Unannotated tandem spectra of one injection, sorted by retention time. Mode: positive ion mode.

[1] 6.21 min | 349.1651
- dominant (> 25 %): 349.1635 331.1529
- intermediate (5–25 %): 285.1479 303.1588 332.1522 333.1702 315.1580 157.1014 171.1167 243.1384 257.1534 119.0857 229.1228 269.1535 211.1115 225.1281 107.0854 289.1434 331.1910 287.1637 173.0962 183.1166 271.1325 215.1074 123.0804 313.1418 145.1012 333.1323

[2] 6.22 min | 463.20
- dominant (> 25 %): 463.1998
- intermediate (5–25 %): 447.3460 119.0856 107.0857 95.0494 121.0648 445.1857 161.0962 93.0700 201.0913 109.0649 145.1012 133.1013 105.0702 97.0649 109.1012 159.1168 113.0599 99.0440 137.0599 399.1809 121.1013 189.0912 151.0754 225.1276 173.0963 139.0756 135.0806

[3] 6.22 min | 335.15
- dominant (> 25 %): 335.1471 317.1385
- intermediate (5–25 %): 319.1543 289.1428 271.1326 243.1380 229.1223 119.0857 318.1733 215.1073 317.1743 159.1169 187.1119 171.1171 145.1011 149.0962 301.1431 257.1526 197.1323 173.1325 273.1487 93.0700 157.1012 107.0856 177.0914 161.0967 257.1187 225.1289

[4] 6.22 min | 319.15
- dominant (> 25 %): 319.1534 273.1486 301.1432
- intermediate (5–25 %): 302.1763 255.1375 199.1118 213.1276 171.1167 145.1013 109.0650 302.1426 157.1013 259.1333 119.0857 99.0442 245.1538 241.1222 93.0700 227.1434 133.1012 95.0856 83.0493 177.0914 283.1322 173.0964 189.0915 147.0803 185.1328

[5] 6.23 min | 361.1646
- dominant (> 25 %): 361.1638
- intermediate (5–25 %): 343.1548 315.1588 297.1483 171.1168 105.0698 285.1247 145.1013 316.1572 107.0857 344.1534 189.0912 119.0856 109.0648 321.1309 269.1540 175.0756 313.1276 173.0963 301.1436 169.1015 295.1173 155.0706 177.0909 283.1326 147.0808 135.0805 123.0807

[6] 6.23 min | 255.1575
- dominant (> 25 %): 255.1569
- intermediate (5–25 %): 125.0599 195.1018 135.0805 149.0963 177.0914 121.1012 239.1275
- minor (≤ 5 %): 107.0856 163.0754 213.1107 113.0597 181.0857 193.1219 133.1012 223.0970 121.0648 221.1177 109.0649 97.0652 93.0700 146.0602 119.0854 81.0702 95.0855 237.1489 109.1013 85.0649

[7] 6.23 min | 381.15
- dominant (> 25 %): 381.1522 347.1496 365.1600 215.1282 319.1536 99.0442 301.1428
- intermediate (5–25 %): 259.1322 363.1833 119.0857 317.1386 329.1382 243.1381 111.0439 171.1167 305.1378 215.1070 125.0601 345.1701 363.1390 225.1274 285.1478 203.1065 189.0908 159.1171 271.1326 257.1176 347.1862

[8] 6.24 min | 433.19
- dominant (> 25 %): 433.1931
- intermediate (5–25 %): 415.1736 271.1891 133.1013 105.0700 131.0858 83.0494 123.0805 109.0650 93.0700 135.0804 159.1172 161.0964 121.0646 107.0855 309.1472 119.0856 95.0492 113.0596 139.0754 353.1729 127.0752 109.1014 371.1850 393.1547 157.1013 416.1710 81.0701

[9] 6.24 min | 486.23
- dominant (> 25 %): 95.0493 111.0442 107.0856 161.0960 447.3458 165.0911 83.0493 203.1071 191.1067 119.0859 109.0650 135.0806 105.0698 391.1782 433.1868 121.0646 163.0758 121.1013 173.0962 177.0912 97.0651 95.0855 93.0700 111.0808 113.0594 139.0746 145.1010 87.0442

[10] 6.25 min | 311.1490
- dominant (> 25 %): 311.1458 295.1539 277.1432 233.1174 205.1229 247.1324 293.1376 231.1389 187.1122 159.1169 133.1008 173.0964 177.0908 219.1377 145.1010 191.1064 235.1329 147.0804 107.0857 249.1480 215.1074 121.1014 296.1042 109.0649 135.0804 229.1225 173.1325 161.0964

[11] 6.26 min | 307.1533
- dominant (> 25 %): 307.1526 101.0598 289.1434
- intermediate (5–25 %): 105.0700 133.1011 245.0579 119.0856 87.0444 145.1012 159.1170 290.1407 115.0757 247.1329 261.1492 243.1375 229.1235 173.1319 161.0963 271.1330 173.0963 201.1283 187.1118 93.0702 276.1239 123.0803 131.0855 215.1070 157.1009

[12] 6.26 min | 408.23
- dominant (> 25 %): 408.2314
- intermediate (5–25 %): 373.1662 391.1781 345.1706 327.1590 145.1013 313.1440 131.0853 119.0854 285.1485 157.1015 173.0957
- minor (≤ 5 %): 105.0698 171.1169 355.1545 331.1533 161.0962 121.1016 109.0649 95.0492 187.1115 175.0766 135.0800 299.1634 95.0855 83.0492 345.1339 359.1508

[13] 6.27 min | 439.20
- dominant (> 25 %): 439.1960 387.1850 405.1471 377.1565 405.2013 359.1872 423.1574 95.0489 359.1489 341.1754 121.0650 107.0856 109.0650 161.0965 423.2047 145.1015 255.1373 95.0856 119.0858 187.1119 387.1416 123.0805 343.1551 199.1448 331.1540 227.1070 341.1383 105.0702

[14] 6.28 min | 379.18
- dominant (> 25 %): 379.1751 361.1655 363.1826 345.1710 315.1599
- intermediate (5–25 %): 363.1412 299.1649 87.0443 155.0708 343.1554 157.1014 317.1754 255.1373 119.0855 317.1389 333.1709 301.1439 269.1537 345.1346 178.1228 227.1081 145.1012 362.1644 319.1550 171.1168 215.1074 213.1267 273.1490

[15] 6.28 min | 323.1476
- dominant (> 25 %): 323.1469 101.0599 305.1374 307.1535 289.1432 217.1229 277.1429 259.1322 171.1166 245.1176 115.0755
- intermediate (5–25 %): 305.1745 145.1013 203.1065 157.1012 133.1013 119.0856 306.1733 159.1169 187.1118 107.0857 199.1123 287.1278 105.0700 243.1375 231.1382 245.1525 123.0806

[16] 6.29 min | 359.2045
- dominant (> 25 %): 359.2049 213.1463
- minor (≤ 5 %): 185.1151 214.1497 256.2270 238.2168 265.1050 311.1121 109.0648 111.0805 325.1278 107.0856 139.0390 109.1013 172.1333 161.0967 283.1182 341.1391 293.1390 311.1494 111.0441 187.1123 83.0493 219.1019 175.1119 265.1440 163.0757 123.0806

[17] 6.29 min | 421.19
- dominant (> 25 %): 421.1842
- intermediate (5–25 %): 403.1747 387.1862 357.1696 135.0805 173.0966 341.1750 107.0857 359.1858 121.0650 95.0493 405.1547 385.1643 133.1015 283.1328 159.0809 93.0700 189.0912 137.0599 341.1381 325.1432 387.1436 157.1014 405.1949 161.0968 375.1815 359.1478 145.1013

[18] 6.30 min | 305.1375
- dominant (> 25 %): 305.1366
- intermediate (5–25 %): 287.1597 171.1170 287.1331 199.1121 217.1220 259.1319 259.1692 107.0852 159.1177 245.1163 185.0953 157.1013 213.1281 241.1224 135.0804 193.0840 231.1387 133.1013 161.0960 203.1068 95.0856 105.0702 227.1067 119.0857 185.1326 147.0805 91.0542

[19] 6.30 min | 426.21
- dominant (> 25 %): 391.1775 345.1696 373.1653 331.1542 409.1917 327.1588 243.1386 109.0650 95.0491 363.1861 317.1384 313.1415 145.1014 285.1476 163.0755 377.1614 215.1279 173.0961 105.0700 299.1642 391.1362 121.0649 177.0911 267.1377 257.1542 215.1068 203.1067 95.0858

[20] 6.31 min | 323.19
- dominant (> 25 %): 323.1930
- intermediate (5–25 %): 101.0599 115.0756 305.1377 217.1230 259.1322 307.1537 305.1752 245.1178 261.1485 277.1437 175.1120 171.1169 289.1437 109.0651 203.1063 231.1388 199.1123 287.1609 173.0960 145.1010 287.1328 159.1176 133.1014 177.0911 243.1385 173.1329 161.0966

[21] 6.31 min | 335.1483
- dominant (> 25 %): 335.1475 289.1436 271.1329
- intermediate (5–25 %): 317.1385 317.1752 319.1546 229.1226 243.1384 159.1171 119.0857 301.1435 145.1012 187.1117 157.1016 271.1693 185.1328 318.1732 299.1641 215.1075 105.0703 173.0965 273.1489 257.1545 275.1281 183.1171 161.0966 171.1172 143.0856

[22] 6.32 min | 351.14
- dominant (> 25 %): 351.1419 335.1489 317.1383 287.1642 317.1754
- intermediate (5–25 %): 289.1433 333.1691 334.1717 315.1592 199.1116 333.1390 259.1333 227.1071 157.1009 273.1481 229.1224 185.1331 145.1012 201.1280 171.1173 173.0963 269.1537 227.1422 245.1180 159.1169 107.0857 213.1269 271.1325

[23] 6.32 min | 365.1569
- dominant (> 25 %): 365.1577 349.1654 331.1538 343.1120 303.1585
- intermediate (5–25 %): 347.1489 285.1484 301.1425 347.1870 157.1015 199.1121 145.1014 287.1275 203.1071 119.0855 173.0958 329.1373 319.1537 273.1487 171.1170 107.0859 241.1225 257.1533 159.1170 245.1172 185.1325 135.0802 147.0807

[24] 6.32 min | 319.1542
- dominant (> 25 %): 319.1532
- intermediate (5–25 %): 301.1431 273.1486 171.1170 105.0702 213.1274 255.1380 145.1010 302.1420 301.1802 199.1123 185.1329 107.0857 83.0494 173.0964 135.0806 157.1014 177.0910 133.1014 109.0649 95.0856 274.1477 283.1332 302.1777 187.1119 259.1330 143.0856 151.0758

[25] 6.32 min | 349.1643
- dominant (> 25 %): 349.1632 331.1534 285.1478
- intermediate (5–25 %): 315.1586 257.1542 303.1587 229.1228 313.1432 332.1532 271.1324 333.1700 157.1016 239.1437 145.1014 199.1115 109.0648 105.0700 215.1081 121.0649 133.1012 225.1282 119.0857 143.0854 131.0856 93.0700 173.0965 211.1130 333.1331

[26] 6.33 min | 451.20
- dominant (> 25 %): 451.2018 417.1983 447.3483 119.0858 415.1767 107.0856
- intermediate (5–25 %): 435.2043 434.1856 435.1608 145.1014 95.0492 109.0652 149.0962 215.1071 371.1876 417.1510 187.1116 105.0701 175.0755 165.0911 81.0702 327.1591 95.0857 399.1818 353.1749 93.0700 389.1583 389.1971

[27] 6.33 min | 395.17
- dominant (> 25 %): 395.1678 361.1649 379.1779 315.1586 333.1703 343.1552 377.1576 285.1486 331.1543
- intermediate (5–25 %): 257.1168 361.1277 255.1380 271.1329 173.0963 287.1633 95.0494 93.0701 171.1170 133.1011 359.1481 229.1225 317.1375 211.1125 105.0702 109.0649 378.1591 123.0809 213.1278

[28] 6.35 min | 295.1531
- dominant (> 25 %): 295.1521 277.1435 133.1013 217.1221 119.0858
- intermediate (5–25 %): 189.1272 109.1012 171.1173 109.0651 121.1010 105.0702 107.0855 279.1588 217.0863 259.1334 231.1387 235.1321 175.1121 83.0493 89.0601 249.1491 261.1478 131.0853 147.0803 151.1116 145.1012 157.1011 135.0806

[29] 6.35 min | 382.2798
- dominant (> 25 %): 347.1491 319.1543 365.1581 301.1431 99.0443 287.1276 259.1329 305.1379 115.0756 273.1486 133.1013 347.1867 329.1376 245.1181 333.1332 159.1172 337.1631 213.1277 93.0700 173.0961 199.1124 147.0807 255.1382 241.1227 301.1793 95.0491 365.2008 171.1173

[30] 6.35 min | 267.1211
- dominant (> 25 %): 267.1203 249.1485 251.1281 151.0756 207.1024 250.1455 189.0908 133.1016 161.0961 147.0806 119.0855 205.1227 221.1176
- intermediate (5–25 %): 193.0863 95.0857 107.0855 189.1272 121.1009 165.0908 147.1171 95.0493 175.0754 81.0702 145.1012 231.1382 235.0965 179.1065 203.1070

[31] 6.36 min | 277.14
- dominant (> 25 %): 277.1421 231.1380 171.1170 213.9228 259.1332 217.1224 246.1117 157.1013
- intermediate (5–25 %): 260.1296 161.0964 231.1021 217.0867 189.0904 213.1274 133.1012 107.0856 145.1011 173.0965 159.1171 119.0857 175.0751 185.0963 171.0807 175.1117 189.1277 105.0700 185.1326 95.0857

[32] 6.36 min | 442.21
- dominant (> 25 %): 407.1687 379.1764 389.1578 425.1838 361.1660 347.1531 329.1418 287.1286 95.0493 119.0857 203.1067 111.0440 107.0856 393.1552 167.0707 93.0702 123.0806 145.1015 301.1440 109.0649 333.1325 315.1594 213.1274 149.0960 83.0493 259.1325 187.1122 201.0915

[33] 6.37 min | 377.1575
- dominant (> 25 %): 377.1581
- intermediate (5–25 %): 361.1653 343.1543 359.1480 331.1544 315.1587 313.1436 145.1012 161.0966 359.1902 119.0858 257.1161 269.1538 267.1388 297.1470 173.0955 253.1218 360.1485 111.0445 105.0701 285.1485 225.1277 171.1173 185.0963 95.0494 91.0544 333.1684 341.1388

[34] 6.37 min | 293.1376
- dominant (> 25 %): 293.1366 101.0599 159.1170 119.0856 187.1119 229.1227 247.1330 275.1282 173.0964 233.1168 215.1073 248.1297
- intermediate (5–25 %): 107.0856 145.1009 275.1644 277.1426 81.0700 205.1216 105.0700 201.1277 133.1012 131.0859 157.1013 175.1122 262.1078 93.0700 123.0805 109.0650

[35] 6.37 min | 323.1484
- dominant (> 25 %): 323.1466 305.1375 259.1326 307.1538 245.1169
- intermediate (5–25 %): 289.1432 217.1223 157.1013 287.1641 277.1437 203.1066 119.0855 115.0756 231.1382 305.1734 159.1173 306.1722 185.0962 145.1015 175.1116 189.0913 135.0807 201.1273 306.1367 171.1171 173.0961 97.0647 85.0287

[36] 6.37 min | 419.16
- dominant (> 25 %): 419.1653
- intermediate (5–25 %): 401.1551 109.0650 95.0493 387.1415 119.0851 93.0696 111.0436 123.0799 95.0853 157.1006 187.1108 357.1664 121.0644 385.1614 373.1622 189.0898 159.1161 81.0698 145.1005 185.0950 173.0955 183.1160 211.1112 131.0853 201.0901 291.1220 341.1362

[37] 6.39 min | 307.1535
- dominant (> 25 %): 307.1521 101.0599 289.1433 133.1014 201.1274 119.0857
- intermediate (5–25 %): 261.1485 187.1121 145.1013 159.1170 243.1384 229.1224 215.1072 157.1010 173.0954 290.1414 83.0495 247.1334 105.0699 81.0702 107.0855 289.1793 191.1072 161.0963 159.0806 177.0910 173.1329 171.1170

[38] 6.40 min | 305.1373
- dominant (> 25 %): 305.1362 193.0838
- intermediate (5–25 %): 287.1587 287.1271 259.1334 159.1167 199.1121 259.1677 133.1015 157.1018 119.0855 217.1220 213.1274 171.1170 245.1161 227.1068 95.0855 107.0857 185.1325 274.1061 145.1012 121.1011 241.1226 131.0853 163.1328 245.1537 113.0599 175.1116

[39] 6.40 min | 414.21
- dominant (> 25 %): 379.1781 361.1653 333.1692 109.0650 287.1637 319.1538 95.0493 105.0701 347.1490 301.1433 173.0958 119.0855 259.1325 107.0855 157.1014 255.1377 189.0910 315.1583 241.1216 373.1618 83.0494 93.0699 273.1474 203.1059 215.1074 245.1174 81.0701 167.0699

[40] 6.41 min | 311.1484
- dominant (> 25 %): 296.1041 233.1169 293.1380 295.1540 277.1431 205.1228 121.1012 187.1116 235.1324 119.0854 145.1013 159.1173 265.1436 133.1012 247.1334 215.1072 147.1172 173.0963 191.1069 107.0855 275.1273 249.1109 219.1384 177.0916 105.0700 123.0806 109.0648 131.0856

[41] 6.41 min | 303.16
- dominant (> 25 %): 303.1578 170.1180 237.1116 269.1386 285.1476 135.0805 214.1445 257.1537 107.0856 243.1404 197.1326 223.1327 263.1253
- intermediate (5–25 %): 121.1013 255.1232 209.1179 229.1221 131.0855 105.0699 93.0700 109.0652 251.1283 171.1173 185.0961 81.0701 149.0963 139.0755 133.1012

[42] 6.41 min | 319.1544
- dominant (> 25 %): 319.1528
- intermediate (5–25 %): 301.1435 273.1490 171.1170 259.1331 199.1122 157.1010 301.1800 241.1237 227.1438 145.1012 185.1328 161.0965 267.1591 302.1410 187.1118 255.1387 143.0857 217.1226 93.0700 213.1281 231.1376 159.0806 147.0804 107.0855 213.0911 105.0700 81.0702

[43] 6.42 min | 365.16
- dominant (> 25 %): 365.1574 349.1654 343.1128 347.1486 301.1429
- intermediate (5–25 %): 331.1539 303.1583 319.1539 347.1805 285.1477 259.1328 255.1377 171.1164 159.1168 199.1117 257.1533 241.1222 243.1375 145.1013 329.1754 109.0651 187.1118 161.0966 95.0858 173.0959 131.0854 283.1323 301.1792

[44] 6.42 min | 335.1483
- dominant (> 25 %): 335.1471
- intermediate (5–25 %): 317.1753 317.1378 289.1430 271.1325 229.1220 319.1545 243.1373 273.1482 215.1080 245.1531 257.1168 171.1168 301.1425 159.1173 299.1639 173.0965 145.1013 257.1536 95.0856 185.1327 201.1281 275.1284 119.0857 157.1008 173.1325 299.1276 271.1684

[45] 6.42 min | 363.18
- dominant (> 25 %): 363.1799 345.1703 347.1494
- intermediate (5–25 %): 317.1750 299.1638 327.1585 301.1428 317.1385 271.1667 346.1685 119.0857 229.1227 239.1431 183.1169 243.1375 285.1481 225.1270 173.0966 329.1374 197.1325 345.1323 109.0647 105.0701 211.1123 215.1074 93.0700 271.1333 145.1015

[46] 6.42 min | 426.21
- dominant (> 25 %): 391.1753 345.1703 409.1909 373.1651 331.1543 363.1837 327.1596 299.1638 313.1426 215.1278 285.1475 119.0857 359.1495 271.1333 135.0805 303.1588 377.1631 107.0858 109.0649 95.0492 175.0753 93.0700 349.1277 123.0801 105.0700 345.1317 83.0493 363.1440

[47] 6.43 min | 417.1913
- dominant (> 25 %): 417.1931
- intermediate (5–25 %): 95.0494 395.0235 119.0857 107.0857 93.0701 400.1804 145.1012 173.0961 151.0753 159.0803 377.1572 121.0648 159.1171 137.0599 139.0753 125.0596 105.0699 163.0753 109.1013 147.0807 135.0806 99.0442 333.1330 149.0962 123.0806 399.1815 185.0959

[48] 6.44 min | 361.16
- dominant (> 25 %): 361.1635
- intermediate (5–25 %): 343.1545 315.1600 297.1481 344.1499 157.1013 269.1526 123.0805 107.0856 161.0965 295.1160 299.1625 283.1316 93.0699 105.0698 344.1880 171.1167 135.0808 83.0493 119.0856 235.0968 183.1166 301.1441 345.1716 199.1117 213.1271 95.0492 145.1012

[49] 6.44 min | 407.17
- dominant (> 25 %): 407.1674
- intermediate (5–25 %): 373.1648 343.1534 391.1796 327.1579 389.1540 345.1690 119.0856 161.0963 95.0491 107.0856 109.0651 390.1593 121.1012 297.1476 375.1418 133.1012 201.0909 157.1014 175.1118 225.1277 389.1963 83.0494 283.1317 371.1483 241.1221 361.1644 267.1379

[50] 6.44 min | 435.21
- dominant (> 25 %): 435.2111 419.1695 401.1522 95.0492 147.0803 401.1993 373.1637 109.0648 107.0856
- intermediate (5–25 %): 149.0961 121.0649 211.1123 253.1225 83.0493 135.0805 119.0857 417.1923 357.1707 93.0700 105.0700 355.1519 371.1855 81.0702 123.0803 241.1224 313.1432 111.0441 145.1008

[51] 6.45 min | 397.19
- dominant (> 25 %): 363.1809 397.1899 363.1432 317.1751 345.1705 335.1481 381.1957 381.1517 317.1378 157.1013 109.0648 125.0596 159.1167 255.1381 285.1449 83.0493 361.1641 257.1158 215.1075 243.1379 107.0855 285.1114 321.1331 123.0806 299.1639 145.1013 303.1219 319.1546

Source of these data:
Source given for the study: environmental samples
MS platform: Q Exactive
Preparation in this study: Seawater extracted on PPL solid-phase cartridges, eluted with methanol; LC-MS/MS in positive mode on a Q Exactive.
Run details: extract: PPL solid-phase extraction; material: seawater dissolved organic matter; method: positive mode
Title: Marine DOM Hawaii K-Bay Survey
